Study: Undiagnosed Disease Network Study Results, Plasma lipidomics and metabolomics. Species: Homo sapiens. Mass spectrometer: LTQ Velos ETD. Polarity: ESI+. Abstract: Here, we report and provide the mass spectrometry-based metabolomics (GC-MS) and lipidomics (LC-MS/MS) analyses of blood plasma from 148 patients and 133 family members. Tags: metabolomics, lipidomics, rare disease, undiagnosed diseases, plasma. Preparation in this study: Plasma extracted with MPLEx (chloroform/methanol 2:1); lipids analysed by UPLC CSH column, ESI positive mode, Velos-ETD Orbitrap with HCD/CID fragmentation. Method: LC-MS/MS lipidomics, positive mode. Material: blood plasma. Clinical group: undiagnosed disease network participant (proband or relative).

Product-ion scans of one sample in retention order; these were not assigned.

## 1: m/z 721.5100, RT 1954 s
mz,intensity
373.2024,140
408.1713,118
458.2328,141
533.3527,157
563.4221,199
585.2142,127
586.1886,208
595.3988,463
597.5887,251
607.1445,168
633.4056,237
636.2177,389
637.1335,274
647.5887,200
661.4509,644
662.2930,147
663.3831,298
685.3754,190
686.3666,178
702.8856,519
703.7596,999
704.6359,247

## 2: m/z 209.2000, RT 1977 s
mz,intensity
135.1082,22
139.1270,141
148.9820,999
166.9514,494
191.0217,922
191.8081,33

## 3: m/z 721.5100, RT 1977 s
mz,intensity
107.0823,370
111.1189,281
123.0412,369
140.1842,328
174.0907,275
184.0751,479
197.0787,378
271.1732,354
287.8982,312
340.2431,389
357.1479,685
371.1647,999
372.1703,295
460.2800,328
517.1758,375
573.5420,298
595.3383,575
662.5015,285

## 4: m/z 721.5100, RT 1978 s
mz,intensity
311.1301,219
371.0005,184
385.3334,158
387.0239,139
443.2298,133
585.0925,248
585.9563,257
591.2419,387
595.3602,768
597.4458,153
605.1199,134
633.4338,178
636.1558,544
637.0801,305
639.0707,182
658.4145,173
661.3441,578
663.4207,432
664.3278,126
702.6363,262
703.4773,999
704.5828,656

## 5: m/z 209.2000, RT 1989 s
mz,intensity
139.0569,85
148.9606,999
166.9629,461
182.1327,73
190.9210,825

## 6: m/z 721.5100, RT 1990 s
mz,intensity
297.3033,75
459.2839,65
585.2424,102
586.1335,86
589.4229,66
591.5361,72
595.3710,320
597.5964,194
633.3957,74
636.4165,359
637.2087,152
639.5352,72
659.4037,93
660.6678,100
661.6394,282
663.4080,314
685.5038,121
694.7267,91
702.6996,144
703.6447,545
704.6580,158
721.5093,999

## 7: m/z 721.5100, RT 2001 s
mz,intensity
387.0720,231
429.2693,151
533.2073,135
585.2224,335
586.0209,132
589.4626,131
594.6908,186
595.4462,419
597.4560,245
605.2175,125
633.4737,226
636.3942,681
637.0440,162
658.3682,134
660.8972,447
661.5535,694
662.2581,223
663.2719,327
685.4670,275
702.7105,195
703.5925,999
704.5278,318

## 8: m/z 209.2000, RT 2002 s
mz,intensity
139.0721,87
148.9312,999
153.1381,35
166.9288,456
182.1060,123
190.9455,866

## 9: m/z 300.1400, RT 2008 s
mz,intensity
98.0648,228
140.1063,133
141.1537,196
153.0755,58
206.0339,39
226.0672,234
239.9997,250
241.1613,317
244.8778,999
256.2802,179
282.1787,375
283.1447,709

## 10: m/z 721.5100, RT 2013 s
mz,intensity
365.2449,140
387.1622,140
443.3027,145
495.3486,142
585.1679,355
586.1411,288
589.4924,140
591.4259,258
595.4120,711
607.4542,261
633.2478,169
636.1542,707
637.1790,312
658.6889,191
661.5036,672
662.4270,141
663.5396,487
677.3900,197
685.5690,151
702.6153,233
703.8546,999
704.6716,204

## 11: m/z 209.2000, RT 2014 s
mz,intensity
139.0554,118
148.9544,954
153.1114,24
167.0379,572
182.1729,128
190.9551,999

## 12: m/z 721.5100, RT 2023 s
mz,intensity
117.0902,242
144.1750,266
184.0731,495
325.9231,292
371.1631,999
469.1958,728
551.6657,298
595.3375,713
687.7122,285

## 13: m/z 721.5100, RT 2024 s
mz,intensity
441.5173,151
491.3312,167
517.3660,151
551.1063,237
585.0173,480
586.0667,234
595.3025,644
597.4845,386
601.4891,185
607.3881,147
636.2848,330
637.2576,225
661.5486,999
662.9792,434
675.6971,197
678.4135,161
685.3746,482
686.3182,176
702.6922,350
703.5690,998
704.5927,427
712.5682,153

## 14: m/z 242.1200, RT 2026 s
mz,intensity
81.0229,30
88.0737,36
101.1284,88
104.9881,109
121.0296,69
136.0261,51
142.1023,50
153.0911,28
158.0294,45
162.0210,31
167.0080,44
168.1375,120
181.8672,999
182.9764,226
184.1459,263
188.0997,33
196.1959,40
199.9515,440
201.0442,40
202.0273,37
206.9582,47
225.1963,279

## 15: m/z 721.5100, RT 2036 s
mz,intensity
90.0224,312
106.9804,299
107.9669,406
123.0418,731
137.0588,355
184.0727,537
226.0992,338
357.1484,779
358.1466,462
361.0945,387
369.9984,374
371.1633,999
385.1776,472
387.2625,433
532.5364,325
554.1891,352
575.1661,339
579.6829,390
595.3365,900

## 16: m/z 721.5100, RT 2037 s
mz,intensity
355.0103,163
373.0942,140
387.1572,168
503.4104,158
531.2179,192
533.2856,136
547.4664,228
585.0126,311
591.2755,213
595.3908,600
597.3627,255
605.5716,139
636.2958,734
637.1821,255
647.4803,190
661.4152,851
662.6305,180
663.5008,274
685.3446,211
702.6000,232
703.5344,999
704.4417,256
